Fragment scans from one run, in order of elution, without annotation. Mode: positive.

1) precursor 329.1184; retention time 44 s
88.0216 / 20
122.0093 / 100
180.0881 / 25

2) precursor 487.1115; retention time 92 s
84.9598 / 9
107.0492 / 100
143.0013 / 7
170.9963 / 13
174.9915 / 11
193.0016 / 26
201.0072 / 9
219.0180 / 54
237.0278 / 34
247.0129 / 5
277.0228 / 60
295.0335 / 53
383.0650 / 54
441.1462 / 7

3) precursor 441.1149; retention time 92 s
85.0283 / 4
102.0371 / 3
131.0641 / 4
149.0744 / 36
170.9481 / 3
175.1314 / 3
203.7961 / 3
216.0685 / 4
261.1260 / 11
268.9803 / 3
282.1417 / 7
296.3112 / 3
326.1700 / 6
441.1163 / 100

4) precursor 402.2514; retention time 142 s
85.0288 / 5
120.8689 / 6
130.1675 / 5
159.1168 / 42
177.1276 / 100
223.1327 / 8
296.8291 / 6
303.1254 / 8
321.1338 / 9
349.1278 / 8
367.1344 / 10

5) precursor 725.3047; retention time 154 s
152.0708 / 18
166.0864 / 15
172.0390 / 11
182.0813 / 25
194.0813 / 99
204.0658 / 91
212.0919 / 100
301.1183 / 13
315.1326 / 6
319.1288 / 11
325.1183 / 15
333.1444 / 8
351.1550 / 4
357.1454 / 12

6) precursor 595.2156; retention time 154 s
86.0966 / 32
87.1001 / 4
110.0713 / 12
156.0772 / 32
157.0806 / 9
175.0367 / 16
227.1394 / 10
228.1428 / 9
269.1626 / 3
270.1639 / 10
327.2105 / 4
385.1267 / 12
399.1410 / 13
595.2164 / 100

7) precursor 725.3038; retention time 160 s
152.0704 / 19
166.0860 / 15
172.0392 / 15
182.0812 / 47
194.0812 / 100
204.0659 / 99
212.0920 / 97
283.1083 / 5
301.1184 / 12
315.1337 / 5
319.1288 / 11
325.1172 / 15
333.1447 / 9
357.1432 / 15

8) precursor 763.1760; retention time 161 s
179.0547 / 6
204.0638 / 7
234.0739 / 100
305.0438 / 4
329.1122 / 5
389.1320 / 55
393.1867 / 8
437.0830 / 13
455.0917 / 5
643.1500 / 5
763.1807 / 56

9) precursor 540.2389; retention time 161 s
131.0493 / 7
137.0598 / 100
163.0748 / 9
181.0863 / 7
204.0660 / 18
219.1020 / 5
325.1186 / 16
343.1290 / 6
466.1935 / 5
508.2062 / 7

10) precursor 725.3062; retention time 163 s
152.0708 / 17
166.0864 / 21
172.0398 / 19
182.0815 / 62
194.0814 / 92
200.0923 / 6
204.0658 / 100
212.0920 / 95
301.1198 / 6
319.1287 / 19
325.1177 / 20
333.1454 / 16
357.1432 / 15
508.2104 / 5

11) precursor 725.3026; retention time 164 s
166.0866 / 11
182.0814 / 100
194.0818 / 18
200.0912 / 11
204.0659 / 24
212.0918 / 21
301.1184 / 6
323.1031 / 6
325.1193 / 9
508.2074 / 8

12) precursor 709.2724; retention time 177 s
166.0862 / 12
172.0397 / 15
204.0658 / 100
300.1113 / 4
318.1201 / 9
325.1179 / 16
339.1346 / 41
355.1297 / 16
367.1293 / 42
488.1817 / 17
520.2085 / 82
552.2354 / 24

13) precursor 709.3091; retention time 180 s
166.0860 / 7
204.0659 / 5
285.1232 / 6
303.1349 / 4
325.1170 / 5
335.1042 / 6
339.1343 / 22
355.1296 / 17
367.1293 / 38
488.1830 / 15
492.2143 / 5
520.2084 / 100
552.2344 / 28
627.2459 / 10

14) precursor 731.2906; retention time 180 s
339.1357 / 9
351.1317 / 9
361.0774 / 4
367.1316 / 7
455.1822 / 9
483.1792 / 5
484.1844 / 9
498.1988 / 17
514.1949 / 16
516.2107 / 64
542.1900 / 100
574.2155 / 36
699.2664 / 24
731.2933 / 37

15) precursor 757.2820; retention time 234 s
159.0421 / 15
165.8935 / 3
177.0557 / 5
184.1200 / 3
251.7444 / 4
287.0894 / 13
563.2260 / 18
757.2789 / 100

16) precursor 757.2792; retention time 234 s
123.0529 / 4
142.0623 / 5
159.0419 / 17
287.0891 / 8
338.3030 / 5
452.9325 / 5
456.0181 / 6
563.2239 / 21
581.3062 / 5
757.2748 / 100

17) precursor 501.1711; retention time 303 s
184.9296 / 19
202.9402 / 29
240.9563 / 50
258.9662 / 5
329.1217 / 5
331.1352 / 10
333.1513 / 100
427.1312 / 14
483.1591 / 9
501.1697 / 88

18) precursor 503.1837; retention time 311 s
184.9299 / 20
202.9401 / 42
240.9559 / 56
258.9656 / 12
331.1358 / 7
333.1509 / 17
335.1668 / 100
391.1947 / 6
429.1486 / 23
471.1602 / 5
485.1758 / 7
503.1857 / 99

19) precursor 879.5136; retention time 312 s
81.0702 / 5
112.9998 / 48
169.0262 / 100
263.2364 / 5
337.2741 / 15

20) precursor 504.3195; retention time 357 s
263.0472 / 18
319.1093 / 43
361.1930 / 15
375.1721 / 100
417.2555 / 7
431.2351 / 45
473.3201 / 6
487.2973 / 30

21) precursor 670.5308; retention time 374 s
119.0856 / 100
137.0597 / 34
231.1736 / 12
249.1860 / 5
277.1795 / 54
295.1897 / 19
313.2727 / 30
341.3082 / 4
351.2169 / 18
589.4465 / 38
617.4789 / 5

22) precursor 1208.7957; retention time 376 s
84.9056 / 4
114.0623 / 4
159.0807 / 7
201.0910 / 57
202.1856 / 4
219.1749 / 23
257.1535 / 100
259.1687 / 25
260.1722 / 5
297.7130 / 4
425.1456 / 4
783.4594 / 6

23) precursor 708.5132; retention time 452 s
327.0775 / 11
383.1407 / 26
439.2033 / 50
495.2658 / 100
551.3284 / 54
607.3910 / 62
663.4539 / 45

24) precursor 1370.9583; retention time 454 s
383.1405 / 19
439.2038 / 41
495.2655 / 100
551.3292 / 55
607.3918 / 44
663.4537 / 58
708.5076 / 6

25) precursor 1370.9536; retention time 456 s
327.0784 / 10
383.1407 / 22
439.2035 / 64
495.2658 / 100
551.3286 / 46
607.3926 / 54
663.4544 / 82

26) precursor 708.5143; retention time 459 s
134.9817 / 15
327.0770 / 8
383.1407 / 24
439.2031 / 42
495.2662 / 100
551.3282 / 52
596.4717 / 13
607.3906 / 52
663.4539 / 41

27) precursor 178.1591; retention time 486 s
88.0215 / 7
90.9480 / 2
91.0543 / 2
113.9638 / 2
115.9790 / 2
119.0492 / 5
131.9743 / 21
141.9586 / 2
149.1209 / 2
149.9850 / 7
154.9419 / 2
159.9689 / 6
172.9527 / 8
178.1590 / 100

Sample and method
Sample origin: Cucumis melo
Acquired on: Q Exactive
Study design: Melon plants were inoculated with Pseudomonas strains (1606, 3610, or both) or Bacbacillus FZB42 and compared with uninoculated controls. Metabolites were profiled in roots, stems, leaves and soil to see how bacterization alters the metabolome.
Sample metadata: treatment: uninoculated control; material: stem 5
Study: bacterized plants
